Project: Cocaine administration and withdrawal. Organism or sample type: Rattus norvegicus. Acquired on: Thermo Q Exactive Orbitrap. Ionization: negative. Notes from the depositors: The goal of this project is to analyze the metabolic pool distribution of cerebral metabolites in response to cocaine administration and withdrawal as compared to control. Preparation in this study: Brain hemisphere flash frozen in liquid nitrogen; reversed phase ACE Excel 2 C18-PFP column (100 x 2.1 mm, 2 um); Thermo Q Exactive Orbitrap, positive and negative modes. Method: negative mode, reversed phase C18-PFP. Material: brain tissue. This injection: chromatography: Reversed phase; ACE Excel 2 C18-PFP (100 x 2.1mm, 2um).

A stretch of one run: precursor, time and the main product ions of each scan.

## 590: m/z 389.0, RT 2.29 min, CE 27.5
194.1 100

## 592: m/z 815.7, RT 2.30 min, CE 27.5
426.3 5
427.3 2
446.2 4
544.3 2
686.0 2
741.2 2
742.0 2
762.7 4
763.5 2
766.8 3
775.6 14
776.5 2
784.6 100
785.4 20
788.6 12
789.5 3
791.7 3
793.6 27
794.7 5
797.4 59
798.1 53
806.5 62

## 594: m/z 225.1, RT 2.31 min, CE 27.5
81.1 16
82.9 100
84.1 1
124.9 14
126.1 1
130.0 4
143.0 29
144.1 2
152.1 2
163.1 1
180.1 2
181.0 4
192.1 1
195.2 1
207.1 65
208.3 4
209.2 24
210.0 3

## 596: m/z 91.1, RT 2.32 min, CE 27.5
58.9 7
70.9 9
89.0 5
90.9 100

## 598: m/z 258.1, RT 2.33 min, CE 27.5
74.0 7
121.1 2
126.1 4
145.1 10
170.0 10
178.2 7
179.1 1
199.0 100
212.2 2
213.2 1
214.2 2
215.2 3
238.9 2
240.1 25
241.1 5

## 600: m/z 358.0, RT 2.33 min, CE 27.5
121.9 100
194.1 2
195.1 2
295.1 1
313.1 4
313.9 4
330.2 1
339.1 5
340.1 7
341.0 2

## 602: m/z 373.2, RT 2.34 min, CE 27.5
121.0 2
149.0 100
149.9 2
206.1 3
223.1 64
224.0 3
263.0 2
285.4 9
300.1 1
310.5 2
311.2 12
312.2 3
326.7 1
328.2 4
329.3 3
330.5 1
340.3 3
351.0 2
354.0 2
355.1 31
356.1 28
357.2 5

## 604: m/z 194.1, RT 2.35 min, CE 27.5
122.9 100
123.9 4
134.9 21
136.0 3
149.0 2
149.9 1
151.1 3
152.0 2
176.8 1
194.1 61

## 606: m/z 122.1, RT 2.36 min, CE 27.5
76.9 1
78.0 12
122.0 100

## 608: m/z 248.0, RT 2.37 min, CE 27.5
133.9 26
203.9 100
207.0 1

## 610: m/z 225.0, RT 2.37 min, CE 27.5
81.0 20
83.0 100
83.9 2
124.9 10
130.0 2
142.9 21
144.1 1
180.3 2
181.1 1
182.2 2
192.1 13
193.0 1
196.1 2
207.1 61
208.1 3
209.1 10
210.1 2
225.3 2

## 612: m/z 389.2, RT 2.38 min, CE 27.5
195.0 2
201.2 3
231.0 3
233.1 28
234.1 4
245.1 5
248.1 4
259.0 3
263.0 29
264.2 6
265.2 9
277.1 18
278.1 2
289.1 11
290.2 3
307.0 96
308.3 21
309.1 100
310.1 19
345.1 7
371.2 4
374.1 4

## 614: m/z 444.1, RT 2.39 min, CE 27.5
190.0 4
192.1 23
207.1 8
235.9 2
283.1 4
383.1 28
400.1 100
425.0 1
427.1 57

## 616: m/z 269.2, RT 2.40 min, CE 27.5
113.0 5
124.0 3
129.1 1
131.0 36
132.0 1
150.1 1
157.0 2
176.1 2
181.0 5
194.1 12
207.1 6
223.1 1
224.2 1
225.1 37
226.1 1
241.2 4
251.1 100
252.2 6
255.1 17

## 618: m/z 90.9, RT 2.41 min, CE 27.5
58.9 8
70.8 8
89.1 5
90.9 100

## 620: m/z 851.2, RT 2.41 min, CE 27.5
272.2 2
426.3 3
499.2 7
517.3 4
579.2 2
615.3 2
719.0 4
741.2 25
741.9 5
750.1 12
798.4 5
811.1 10
811.9 3
820.2 100
821.0 24
827.2 5
828.2 2
829.1 28
830.0 3
832.9 41
833.6 46
842.1 37

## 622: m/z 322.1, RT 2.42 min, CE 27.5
159.9 100
161.0 8

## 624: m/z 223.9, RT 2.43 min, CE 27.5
191.9 100

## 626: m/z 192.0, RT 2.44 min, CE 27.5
120.9 10
123.1 1
133.0 9
149.3 9
150.0 100
151.0 6
164.9 6
174.0 28
174.9 2
192.0 83

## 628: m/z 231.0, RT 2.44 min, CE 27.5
74.0 76
80.9 1
135.0 1
151.1 1
156.0 100
156.9 8
172.0 1
185.3 1
186.0 1
187.1 5
188.2 17
188.9 2
203.1 1
212.1 1
213.1 2

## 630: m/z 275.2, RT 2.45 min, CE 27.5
109.0 8
127.0 100
128.1 6
146.9 12
164.1 1
214.1 1
229.4 2
230.1 6
231.1 14
232.2 3
257.1 1

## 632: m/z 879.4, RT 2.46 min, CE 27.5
554.4 11
555.3 3
749.2 5
750.1 3
775.8 4
826.7 4
831.2 5
839.3 4
839.9 16
840.6 5
848.7 100
849.5 17
852.6 11
853.5 5
855.5 6
857.7 31
858.4 5
860.5 4
861.4 57
862.2 67
863.2 5
870.5 15

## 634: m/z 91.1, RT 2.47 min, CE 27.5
58.9 7
70.9 11
89.0 5
90.9 100

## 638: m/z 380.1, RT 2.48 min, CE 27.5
363.1 100
364.2 9

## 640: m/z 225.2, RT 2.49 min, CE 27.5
81.0 15
83.0 100
84.0 4
125.0 9
126.0 3
143.0 27
181.0 6
182.1 2
192.0 13
193.1 4
204.9 2
207.1 61
208.3 7
209.0 11
225.0 1

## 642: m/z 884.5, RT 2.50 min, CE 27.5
755.8 4
764.3 19
765.1 17
773.7 100
774.5 9
840.1 1
861.3 1
865.6 3
866.5 3
867.4 1

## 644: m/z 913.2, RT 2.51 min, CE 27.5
792.6 13
793.6 3
801.6 100
802.5 26
862.7 1

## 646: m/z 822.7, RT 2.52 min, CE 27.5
426.3 4
446.2 4
544.3 2
589.9 1
692.6 2
747.9 2
769.7 3
773.7 3
782.7 12
783.5 2
791.8 100
792.5 16
795.4 8
796.1 8
798.4 2
799.1 3
800.6 27
801.5 4
804.6 86
805.5 13
813.6 45
814.4 2

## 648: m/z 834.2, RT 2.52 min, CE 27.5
446.2 7
712.3 3
772.1 2
780.5 7
781.4 5
787.6 3
788.6 3
789.6 4
790.7 5
793.8 11
794.5 2
802.6 100
803.6 51
809.8 9
811.7 93
812.5 35
815.6 32
816.6 15
818.7 2
823.8 5
824.6 67
825.7 4

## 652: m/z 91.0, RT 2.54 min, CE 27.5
59.0 7
70.9 8
88.9 4
90.9 100

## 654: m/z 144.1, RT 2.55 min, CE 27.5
125.1 2
143.9 100

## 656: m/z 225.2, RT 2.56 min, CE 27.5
80.9 15
83.0 100
84.0 2
125.0 8
143.0 24
181.1 2
192.1 8
207.1 52
208.2 8
209.1 15

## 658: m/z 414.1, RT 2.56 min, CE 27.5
190.0 19
192.0 3
205.1 2
275.1 2
293.1 3
294.2 5
311.1 3
323.2 3
334.2 3
338.0 2
341.1 50
342.3 2
352.5 4
353.2 29
354.2 2
355.1 4
370.3 5
378.2 4
379.1 3
396.4 35
397.1 100
398.2 3

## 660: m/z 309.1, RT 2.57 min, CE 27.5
265.0 100
266.1 4

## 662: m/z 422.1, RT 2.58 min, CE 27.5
334.1 6
378.0 31
379.2 2
405.0 100
406.1 7

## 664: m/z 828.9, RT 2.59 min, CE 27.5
341.1 2
353.2 4
378.1 1
396.5 3
397.2 6
414.1 100
811.3 1

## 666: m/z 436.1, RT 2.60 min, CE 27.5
245.1 1
285.1 1
313.1 1
341.1 8
342.2 1
345.2 2
360.1 6
363.2 2
375.3 1
376.2 1
377.1 7
378.2 1
401.0 2
417.4 1
419.1 100
420.1 20

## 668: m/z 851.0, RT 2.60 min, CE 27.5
341.2 3
375.0 2
397.1 2
414.2 16
419.1 22
436.1 100
437.2 3
446.1 2
509.3 2
740.3 3
790.8 3
810.8 2
817.1 21
818.0 3
819.5 14
820.5 6
828.8 3
829.5 2
832.1 8
833.5 32
834.2 99
835.3 8

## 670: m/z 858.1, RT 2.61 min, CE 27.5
426.4 3
517.3 4
692.6 2
726.1 3
748.1 24
749.0 3
757.1 10
783.6 3
805.2 5
814.3 3
818.2 10
818.9 2
827.2 100
828.0 18
831.2 3
834.0 3
834.6 2
836.2 29
837.1 4
840.1 71
841.0 12
849.1 25

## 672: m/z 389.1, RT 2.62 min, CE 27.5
195.0 3
230.1 3
231.1 2
233.1 3
245.2 7
246.1 1
248.1 6
249.2 1
263.1 33
264.1 5
265.1 1
274.1 2
277.1 1
289.1 14
290.1 2
292.2 3
307.1 100
308.1 14
309.1 4
374.0 2

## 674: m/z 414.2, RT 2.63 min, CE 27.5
148.0 2
190.0 17
191.0 2
192.0 3
293.1 4
294.1 5
311.1 2
323.1 3
334.1 5
338.1 3
341.1 54
342.1 5
352.1 3
353.1 32
354.1 4
355.1 8
370.2 3
378.2 2
379.2 2
396.3 23
397.1 100
398.2 8

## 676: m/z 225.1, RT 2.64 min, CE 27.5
81.0 18
82.3 4
83.0 100
84.1 3
125.1 7
126.0 3
143.0 25
181.1 4
191.9 2
207.2 53
208.1 5
209.1 7
210.7 1
225.3 1

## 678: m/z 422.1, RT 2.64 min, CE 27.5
334.1 7
378.1 31
405.0 100

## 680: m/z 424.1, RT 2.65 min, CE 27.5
201.2 2
335.2 3
378.4 2
379.0 16
380.2 4
406.0 48
407.1 100

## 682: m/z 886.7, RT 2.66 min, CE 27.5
446.2 4
554.5 5
555.6 3
654.0 1
756.9 1
775.3 3
813.5 1
833.9 4
837.6 2
846.7 10
847.6 3
855.7 100
856.5 22
859.7 8
860.5 2
862.7 6
863.6 2
864.4 15
865.2 14
868.4 40
869.2 54
877.6 17

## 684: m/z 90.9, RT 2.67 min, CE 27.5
59.0 8
70.9 7
75.0 1
88.9 4
91.0 100

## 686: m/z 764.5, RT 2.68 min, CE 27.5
524.3 29
533.8 33
590.4 39
602.4 20
643.2 28
646.1 18
652.1 97
652.9 18
689.4 26
690.3 39
697.4 37
703.0 18
704.4 24
720.4 21
733.7 53
745.1 41
746.0 100
747.0 35
747.8 80
749.2 17
750.9 36
753.9 25

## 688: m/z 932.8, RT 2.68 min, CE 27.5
426.4 3
680.3 6
719.0 3
740.8 5
741.5 10
750.0 3
858.0 2
879.7 4
892.6 9
893.4 4
901.5 69
902.2 100
903.0 10
908.7 3
909.8 2
910.7 28
911.7 10
914.3 40
915.2 54
916.1 7
923.5 18
924.2 5

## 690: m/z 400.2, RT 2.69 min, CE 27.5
146.1 2
190.1 11
192.0 50
207.1 21
356.1 2
382.1 9
383.1 100

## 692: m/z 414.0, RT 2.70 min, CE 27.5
176.0 5
177.0 1
189.9 4
219.8 1
282.1 3
334.3 1
338.0 37
341.1 11
353.2 4
355.1 100
379.0 1
396.1 11
397.1 22

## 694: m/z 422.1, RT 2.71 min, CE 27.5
287.1 5
334.1 2
360.2 1
378.0 11
405.1 100
406.3 6

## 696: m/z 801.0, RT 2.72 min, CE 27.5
383.1 10
400.2 100

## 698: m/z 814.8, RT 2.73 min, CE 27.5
282.1 2
294.1 5
338.2 33
355.0 14
383.1 12
400.1 96
414.1 100
771.6 1
783.9 1
796.9 2
798.0 2
804.2 2

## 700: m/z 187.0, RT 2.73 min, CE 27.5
79.8 30
80.9 30
107.0 46
108.0 3
125.1 1
168.0 1
169.0 1
186.9 100

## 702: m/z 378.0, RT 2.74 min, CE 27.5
287.0 1
334.0 100
335.1 6
361.0 79
362.0 4

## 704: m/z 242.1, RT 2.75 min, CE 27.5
183.0 3
198.1 2
200.1 100
201.1 3
224.9 1

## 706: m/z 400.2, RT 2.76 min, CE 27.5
144.1 1
146.1 3
150.0 1
190.0 21
192.0 100
207.0 42
383.1 75

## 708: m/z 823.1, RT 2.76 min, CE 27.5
383.1 5
400.2 61
405.1 22
422.2 69
778.6 2
788.8 3
789.4 26
804.7 2
806.2 100
807.3 1

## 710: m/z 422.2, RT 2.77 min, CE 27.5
287.1 3
378.0 3
405.1 100
406.1 15

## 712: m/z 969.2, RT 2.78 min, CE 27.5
526.2 17
527.3 4
586.3 36
587.3 6
679.1 5
680.4 3
681.4 5
760.1 5
774.3 9
775.3 7
811.1 4
826.1 29
834.4 4
857.0 11
858.0 11
858.7 6
892.4 5
945.2 11
946.2 6
951.1 9
954.1 100
955.2 22

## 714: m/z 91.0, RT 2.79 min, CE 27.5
59.0 6
71.0 9
89.0 3
90.9 100

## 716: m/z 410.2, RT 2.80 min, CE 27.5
128.0 25
129.1 2
187.1 1
219.2 9
220.2 1
260.1 4
263.1 39
264.1 6
281.2 100
282.1 7
290.0 1
336.0 1
348.2 3
349.5 2
351.0 1
365.5 2
366.3 12
367.1 3
379.0 1
391.1 2
392.2 86
393.2 15

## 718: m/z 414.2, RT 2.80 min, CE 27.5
190.0 4
325.3 5
326.2 5
336.2 6
337.4 22
338.1 42
339.2 6
341.1 8
342.2 2
351.3 5
352.3 4
353.3 7
355.0 100
356.3 11
369.2 35
370.2 9
371.3 3
378.5 2
395.2 3
396.2 17
397.1 23
398.0 3
